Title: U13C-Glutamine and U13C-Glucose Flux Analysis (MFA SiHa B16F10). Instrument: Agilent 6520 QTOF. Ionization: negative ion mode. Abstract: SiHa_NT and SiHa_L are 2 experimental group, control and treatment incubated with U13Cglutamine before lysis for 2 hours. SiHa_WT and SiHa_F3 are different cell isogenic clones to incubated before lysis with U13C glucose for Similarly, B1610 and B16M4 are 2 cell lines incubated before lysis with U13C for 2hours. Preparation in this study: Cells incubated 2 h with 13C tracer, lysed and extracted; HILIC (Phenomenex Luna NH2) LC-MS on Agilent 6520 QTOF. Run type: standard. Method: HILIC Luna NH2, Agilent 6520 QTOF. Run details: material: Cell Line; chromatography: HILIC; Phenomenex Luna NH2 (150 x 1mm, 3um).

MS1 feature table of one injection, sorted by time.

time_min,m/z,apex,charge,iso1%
21.27,399.835,2.6e3,-,-
21.27,317.922,1.3e3,-,-
21.27,506.811,1.2e3,-,-
21.27,283.972,1.2e3,-,-
21.29,399.839,2.8e3,-,-
21.31,535.813,1.9e3,-,-
21.31,332.000,1.3e3,-,-
21.34,391.966,2.7e3,-,-
21.34,482.963,1.5e3,-,-
21.34,156.946,1.4e3,-,-
21.34,561.738,1.4e3,-,-
21.36,334.938,2.8e3,-,-
21.36,277.880,1.8e3,-,-
21.36,314.986,1.6e3,-,-
21.36,699.685,1.2e3,-,-
21.37,595.777,1.2e3,-,-
21.39,253.022,3.0e3,-,-
21.39,258.921,2.1e3,-,-
21.39,258.871,1.3e3,-,-
21.39,317.927,1.1e3,-,-
21.41,476.841,2.1e3,-,-
21.42,475.843,2.6e3,-,-
21.42,314.906,2.2e3,-,-
21.44,257.959,1.4e3,-,-
21.47,395.880,2.2e3,-,-
21.47,811.646,1.7e3,-,-
21.47,435.848,1.6e3,-,-
21.49,398.866,2.0e3,-,-
21.51,314.902,2.9e3,-,-
21.51,337.896,2.7e3,-,-
21.51,510.889,1.3e3,-,-
21.52,806.991,1.3e3,-,-
21.54,477.823,1.7e3,-,-
21.54,812.645,1.3e3,-,-
21.56,505.816,1.6e3,-,-
21.56,610.737,1.5e3,-,-
21.56,335.848,1.3e3,-,-
21.57,339.882,1.3e3,-,-
21.59,869.615,1.5e3,-,-
21.61,451.930,1.3e3,-,-
21.62,612.782,1.5e3,-,-
21.62,674.708,1.4e3,1,48
21.62,561.736,1.4e3,-,-
21.62,271.087,1.3e3,-,-
21.64,236.923,1.6e3,-,-
21.64,477.821,1.6e3,-,-
21.64,929.582,1.3e3,-,-
21.64,866.013,1.3e3,-,-
21.64,156.946,1.2e3,-,-
21.64,692.713,1.2e3,1,51
21.66,594.779,2.1e3,-,-
21.67,395.874,2.2e3,-,-
21.67,285.048,1.1e3,-,-
21.69,441.802,2.2e3,-,-
21.69,257.872,1.1e3,-,-
21.69,409.304,1.1e3,-,-
21.71,456.835,2.3e3,-,-
21.71,983.003,1.5e3,-,-
21.72,511.813,1.8e3,-,-
21.72,314.981,1.6e3,-,-
21.74,535.807,2.2e3,-,-
21.74,555.776,1.6e3,-,-
21.74,766.680,1.3e3,-,-
21.74,699.681,1.2e3,-,-
21.76,639.712,1.4e3,-,-
21.77,338.896,2.4e3,-,-
21.77,278.930,1.2e3,-,-
21.79,137.936,1.2e3,-,-
21.79,375.867,1.1e3,-,-
21.81,999.924,1.7e3,-,-
21.81,766.689,1.4e3,-,-
21.81,633.750,1.1e3,-,-
21.82,1007.554,1.2e3,1,101
21.84,322.864,2.8e3,-,-
21.84,215.913,2.3e3,-,-
21.84,193.054,1.5e3,-,-
21.84,323.866,1.3e3,-,-
21.86,381.835,2.6e3,-,-
21.86,477.814,1.7e3,-,-
21.86,392.960,1.7e3,-,-
21.86,866.006,1.2e3,-,-
21.87,258.919,2.1e3,-,-
21.89,198.904,1.5e3,-,-
21.89,257.959,1.4e3,-,-
21.91,422.991,2.2e3,-,-
21.91,340.877,2.2e3,-,-
21.91,257.067,1.9e3,-,-
21.92,623.204,1.5e3,1,54
21.92,156.945,1.4e3,-,-
21.94,322.866,2.8e3,-,-
21.94,397.865,2.8e3,-,-
21.94,216.913,1.9e3,-,-
21.97,398.867,1.8e3,-,-
21.97,246.943,1.6e3,-,-
21.97,506.815,1.3e3,-,-
21.99,394.908,2.0e3,-,-
21.99,277.878,1.9e3,-,-
21.99,505.819,1.1e3,-,-
22.01,868.611,1.6e3,-,-
22.01,533.810,1.2e3,-,-
22.01,375.865,1.1e3,-,-
22.02,968.015,2.6e3,-,-
22.02,997.018,2.5e3,-,-
22.02,258.924,2.2e3,-,-
22.02,1001.922,1.8e3,-,-
22.02,612.776,1.4e3,-,-
22.02,451.933,1.4e3,-,-
22.04,866.014,1.4e3,-,-
22.06,246.940,1.5e3,-,-
22.06,423.792,1.3e3,-,-
22.06,495.799,1.2e3,-,-
22.06,310.344,1.1e3,-,-
22.06,196.991,1.1e3,-,-
22.09,752.676,1.6e3,-,-
22.11,398.862,1.9e3,-,-
22.11,476.838,1.8e3,-,-
22.11,477.819,1.8e3,-,-
22.11,536.809,1.5e3,-,-
22.12,338.895,2.3e3,-,-
22.12,271.085,1.3e3,-,-
22.12,406.976,1.2e3,-,-
22.14,394.904,2.1e3,-,-
22.16,277.881,1.7e3,-,-
22.16,323.868,1.3e3,-,-
22.16,633.751,1.3e3,-,-
22.17,215.915,2.4e3,-,-
22.17,674.703,1.4e3,-,-
22.17,193.056,1.2e3,-,-
22.17,1006.567,1.2e3,-,-
22.19,399.838,2.4e3,1,42
22.19,511.806,1.5e3,-,-
22.19,505.813,1.2e3,-,-
22.21,632.744,3.1e3,-,-
22.24,887.618,1.3e3,-,-
22.27,501.769,1.9e3,-,-
22.27,510.889,1.5e3,-,-
22.27,1007.558,1.2e3,-,-
22.29,339.884,1.4e3,-,-
22.29,674.711,1.3e3,-,-
22.29,506.815,1.2e3,-,-
22.31,246.941,1.8e3,-,-
22.31,999.920,1.7e3,-,-
22.32,337.899,2.9e3,-,-
22.32,448.841,1.8e3,-,-
22.34,338.897,2.2e3,-,-
22.36,395.874,2.2e3,-,-
22.37,258.924,2.0e3,-,-
22.37,868.613,1.7e3,-,-
22.37,314.984,1.6e3,-,-
22.39,691.711,1.7e3,-,-
22.41,476.842,1.8e3,-,-
22.42,545.225,2.0e3,-,-
22.42,888.623,1.6e3,-,-
22.42,505.821,1.1e3,-,-
22.44,397.866,2.4e3,-,-
22.44,257.071,1.9e3,-,-
22.44,236.921,1.3e3,-,-
22.44,310.347,1.2e3,-,-
22.46,555.774,1.5e3,-,-
22.46,502.769,1.2e3,-,-
22.49,334.937,3.0e3,-,-
22.49,612.778,1.2e3,-,-
22.49,257.953,1.2e3,-,-
22.49,330.013,1.2e3,-,-
22.49,870.606,1.2e3,-,-
22.52,968.012,2.9e3,-,-
22.52,983.001,1.8e3,-,-
22.52,339.880,1.3e3,-,-
22.54,1040.040,1.8e3,-,-
22.54,511.811,1.7e3,-,-
22.54,610.736,1.5e3,-,-
22.54,285.048,1.3e3,-,-
22.54,423.790,1.3e3,-,-
22.56,561.736,1.6e3,-,-
22.57,535.810,1.7e3,-,-
22.57,930.583,1.2e3,-,-
22.59,278.927,1.1e3,-,-
22.62,215.914,2.8e3,-,-
22.66,283.973,1.4e3,-,-
22.66,870.616,1.3e3,-,-
22.67,806.993,1.1e3,-,-
22.69,339.879,1.4e3,-,-
22.71,155.947,2.1e3,-,-
22.71,691.713,1.9e3,-,-
22.71,766.689,1.4e3,-,-
22.71,812.645,1.3e3,1,45
22.71,196.990,1.2e3,-,-
22.71,674.703,1.2e3,-,-
22.72,399.837,2.5e3,1,24
22.72,448.845,1.9e3,-,-
22.74,555.774,1.4e3,-,-
22.76,216.912,2.2e3,-,-
22.76,331.999,1.5e3,-,-
22.76,752.670,1.4e3,-,-
22.76,561.731,1.2e3,-,-
22.79,422.990,2.3e3,-,-
22.81,623.207,1.3e3,-,-
22.81,692.708,1.2e3,-,-
22.82,391.966,2.6e3,-,-
22.82,423.794,1.2e3,-,-
22.84,277.878,1.8e3,-,-
22.86,235.923,3.0e3,-,-
22.87,257.069,2.0e3,-,-
22.87,441.803,1.9e3,-,-
22.87,482.955,1.8e3,-,-
22.87,314.980,1.4e3,-,-
22.87,317.927,1.4e3,-,-
22.87,339.884,1.2e3,-,-
22.89,283.970,1.1e3,-,-
22.91,751.678,2.2e3,-,-
22.91,271.085,1.4e3,-,-
22.91,649.215,1.3e3,-,-
22.92,561.738,1.3e3,-,-
22.94,381.838,2.3e3,-,-
22.94,346.015,1.8e3,-,-
22.94,373.042,1.5e3,-,-
22.94,323.867,1.4e3,-,-
22.94,477.818,1.4e3,-,-
22.96,363.829,2.6e3,-,-
22.96,394.905,2.1e3,-,-
22.96,999.925,1.9e3,-,-
22.96,545.231,1.8e3,-,-
22.97,283.972,1.3e3,-,-
22.97,930.583,1.1e3,1,60
22.99,395.879,2.0e3,-,-
22.99,417.839,1.4e3,-,-
22.99,623.203,1.4e3,-,-
22.99,257.958,1.3e3,-,-
23.01,381.833,2.3e3,-,-
23.01,398.864,2.0e3,-,-
23.01,476.843,1.5e3,-,-
23.02,322.870,2.2e3,-,-
23.02,435.849,1.5e3,-,-
23.04,236.923,1.5e3,-,-
23.06,505.818,1.2e3,-,-
23.07,752.678,1.5e3,-,-
23.09,313.987,2.8e3,-,-
23.09,887.624,1.5e3,-,-
23.09,699.680,1.1e3,-,-
23.11,399.843,2.0e3,-,-
23.14,397.866,2.3e3,-,-
23.16,561.732,1.2e3,-,-
23.16,405.986,1.1e3,-,-
23.17,335.902,2.8e3,-,-
23.17,339.881,1.3e3,-,-
23.17,505.812,1.1e3,-,-
23.21,691.712,1.7e3,-,-
23.21,866.011,1.3e3,-,-
23.24,271.086,1.5e3,-,-
23.24,610.736,1.4e3,1,60
23.24,869.614,1.4e3,-,-
23.26,441.802,1.8e3,-,-
23.26,236.923,1.5e3,-,-
23.27,405.982,1.4e3,-,-
23.29,394.909,1.7e3,-,-
23.29,692.709,1.2e3,-,-
23.31,571.240,1.5e3,-,-
23.31,561.739,1.3e3,-,-
23.31,929.584,1.1e3,-,-
23.32,997.018,3.1e3,-,-
23.32,1040.043,2.0e3,-,-
23.32,423.794,1.4e3,-,-
23.32,246.938,1.2e3,-,-
23.34,174.958,2.2e3,-,-
23.34,536.812,1.3e3,-,-
23.36,416.828,2.9e3,-,-
23.37,683.174,1.3e3,-,-
23.39,948.588,1.1e3,-,-
23.41,198.900,1.4e3,-,-
23.44,928.582,1.3e3,-,-
23.44,866.020,1.2e3,-,-
23.46,314.986,1.7e3,-,-
23.46,417.842,1.2e3,-,-
23.46,502.769,1.1e3,-,-
23.47,506.815,1.4e3,-,-
23.47,868.609,1.3e3,-,-
23.47,536.803,1.2e3,-,-
23.51,338.894,1.7e3,-,-
23.51,571.244,1.2e3,-,-
23.51,806.990,1.2e3,-,-
23.52,705.995,1.1e3,-,-
23.56,504.818,2.9e3,-,-
23.57,422.991,2.4e3,-,-
23.57,495.798,1.3e3,-,-
23.61,277.881,1.9e3,-,-
23.61,340.876,1.7e3,-,-
23.61,317.925,1.2e3,-,-
23.64,335.903,2.6e3,-,-
23.71,394.906,2.3e3,-,-
23.71,338.896,2.1e3,-,-
23.71,610.740,1.2e3,-,-
23.72,639.712,1.2e3,-,-
23.74,156.945,1.5e3,-,-
23.76,398.862,1.6e3,-,-
23.77,691.714,1.7e3,-,-
23.77,806.997,1.2e3,-,-
23.77,347.013,1.1e3,-,-
23.79,322.869,2.0e3,-,-
23.79,332.001,1.3e3,-,-
23.79,866.011,1.3e3,-,-
23.79,417.841,1.2e3,-,-
23.81,399.838,2.2e3,-,-
23.81,456.833,1.9e3,-,-
23.81,246.941,1.5e3,-,-
23.81,482.959,1.3e3,-,-
23.81,283.976,1.2e3,-,-
23.81,766.692,1.1e3,-,-
23.82,392.964,1.9e3,-,-
23.86,811.652,1.4e3,-,-
23.87,477.815,1.3e3,-,-
23.87,207.070,1.1e3,-,-
23.92,968.013,2.7e3,-,-
23.92,394.902,1.9e3,-,-
23.92,555.778,1.5e3,-,-
23.92,999.917,1.4e3,-,-
23.92,571.239,1.2e3,-,-
23.94,317.928,1.1e3,-,-
23.96,561.731,1.2e3,-,-
23.96,285.046,1.2e3,-,-
23.97,277.878,1.6e3,-,-
23.97,610.733,1.6e3,-,-
23.97,1006.559,1.2e3,-,-
23.99,235.923,3.0e3,-,-
23.99,216.910,1.6e3,-,-
23.99,314.984,1.5e3,-,-
24.01,322.867,2.1e3,-,-
24.02,277.880,1.7e3,-,-
24.02,355.029,1.1e3,-,-
24.09,610.738,1.3e3,-,-
24.11,395.874,1.7e3,-,-
24.11,236.922,1.5e3,-,-
24.12,983.000,1.4e3,-,-
24.14,394.907,1.7e3,-,-
24.14,482.956,1.4e3,-,-
24.16,346.015,1.8e3,-,-
24.16,545.227,1.8e3,-,-
24.16,477.823,1.3e3,-,-
24.16,323.867,1.1e3,-,-
24.19,338.896,1.6e3,-,-
24.21,968.015,1.8e3,-,-
24.21,511.807,1.6e3,1,53
24.21,395.878,1.5e3,-,-
24.21,398.862,1.4e3,-,-
24.27,258.920,1.7e3,-,-
24.27,317.927,1.1e3,-,-
24.27,196.992,1.1e3,-,-
24.29,441.797,1.4e3,-,-
24.29,417.838,1.3e3,-,-
24.29,561.732,1.1e3,-,-
24.31,334.934,2.0e3,-,-
24.31,197.902,2.0e3,-,-
24.31,405.981,1.3e3,-,-
24.32,399.838,2.1e3,-,-
24.36,691.712,1.7e3,-,-
24.37,335.905,2.4e3,-,-
24.37,313.986,2.4e3,-,-
24.37,258.926,1.5e3,-,-
24.37,441.805,1.5e3,-,-
24.37,536.808,1.3e3,-,-
24.37,633.749,1.2e3,-,-
24.39,398.867,1.5e3,-,-
24.39,982.995,1.5e3,-,-
24.39,752.674,1.5e3,-,-
24.39,674.712,1.1e3,-,-
24.41,968.017,2.9e3,-,-
24.41,811.646,2.0e3,-,-
24.41,373.043,1.7e3,-,-
24.42,1001.924,1.9e3,-,-
24.44,928.581,1.1e3,-,-
24.44,285.046,1.1e3,-,-
24.47,623.205,1.4e3,-,-
24.51,968.004,2.8e3,-,-
24.51,207.069,1.2e3,-,-
24.52,392.962,1.7e3,-,-
24.52,495.796,1.2e3,-,-
24.54,435.846,1.2e3,-,-
24.56,812.643,1.2e3,-,-
24.57,504.820,2.7e3,-,-
24.57,887.624,1.3e3,-,-
24.59,373.043,1.5e3,-,-
24.59,535.810,1.4e3,-,-
24.59,405.984,1.2e3,-,-
24.61,197.903,2.1e3,-,-
24.62,314.985,1.5e3,-,-
24.62,477.818,1.4e3,-,-
24.62,283.972,1.3e3,-,-
24.64,395.882,1.5e3,-,-
24.67,476.841,1.5e3,-,-
24.72,511.809,1.6e3,-,-
24.72,285.048,1.5e3,-,-
24.76,332.000,1.4e3,-,-
24.79,216.913,1.9e3,-,-
24.81,454.871,1.2e3,-,-
24.82,257.959,1.6e3,-,-
24.84,313.987,2.4e3,-,-
24.86,456.836,1.8e3,-,-
24.86,373.042,1.3e3,-,-
24.87,395.877,1.5e3,-,-
24.91,330.015,1.2e3,-,-
24.94,335.846,1.3e3,-,-
